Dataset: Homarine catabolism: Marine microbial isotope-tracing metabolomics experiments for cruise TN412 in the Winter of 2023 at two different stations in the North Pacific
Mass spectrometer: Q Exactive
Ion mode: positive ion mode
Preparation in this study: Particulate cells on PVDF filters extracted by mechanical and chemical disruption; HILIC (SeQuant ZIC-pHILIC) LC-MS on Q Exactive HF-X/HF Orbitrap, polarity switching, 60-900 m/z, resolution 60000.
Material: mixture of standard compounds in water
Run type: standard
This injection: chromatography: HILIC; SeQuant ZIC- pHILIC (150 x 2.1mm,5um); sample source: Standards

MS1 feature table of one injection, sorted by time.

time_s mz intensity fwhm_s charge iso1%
1405 161.041 4.0e4 49 - -
1405 319.115 3.3e4 46 - -
1406 103.051 7.4e4 62 - -
1408 216.006 1.6e5 80 - -
1408 224.037 4.2e4 37 - -
1408 229.072 3.1e4 11 - -
1409 100.087 1.8e5 11 - -
1409 102.013 4.1e4 67 - -
1409 60.056 3.1e4 17 - -
1410 301.952 3.5e4 57 - -
1410 149.060 3.0e4 33 - -
1411 116.989 1.9e5 7 - -
1411 314.998 7.7e4 74 - -
1412 92.037 3.9e4 11 - -
1413 88.024 5.8e4 10 - -
1413 142.048 3.0e4 24 - -
1414 83.038 1.2e5 10 - -
1415 184.057 4.5e4 42 - -
1417 172.116 3.0e4 6 - -
1418 116.002 3.3e5 67 - -
1418 72.081 1.0e5 23 - -
1418 328.978 4.3e4 63 - -
1418 175.990 3.3e4 93 - -
1419 94.546 1.2e5 12 - -
1419 98.978 5.2e4 10 - -
1421 74.061 3.4e5 57 - -
1421 103.051 8.7e4 18 - -
1421 103.087 8.2e4 17 - -
1421 206.934 6.6e4 79 - -
1421 257.962 4.0e4 30 - -
1421 114.956 3.2e5 42 - -
1422 100.087 1.8e5 6 - -
1422 261.972 3.1e4 26 - -
1423 162.076 4.1e4 31 - -
1423 128.071 3.0e4 29 - -
1425 116.989 1.8e5 17 - -
1425 116.953 6.1e4 34 - -
1425 213.077 3.1e4 10 - -
1425 92.043 3.0e4 25 - -
1426 75.056 3.3e5 13 - -
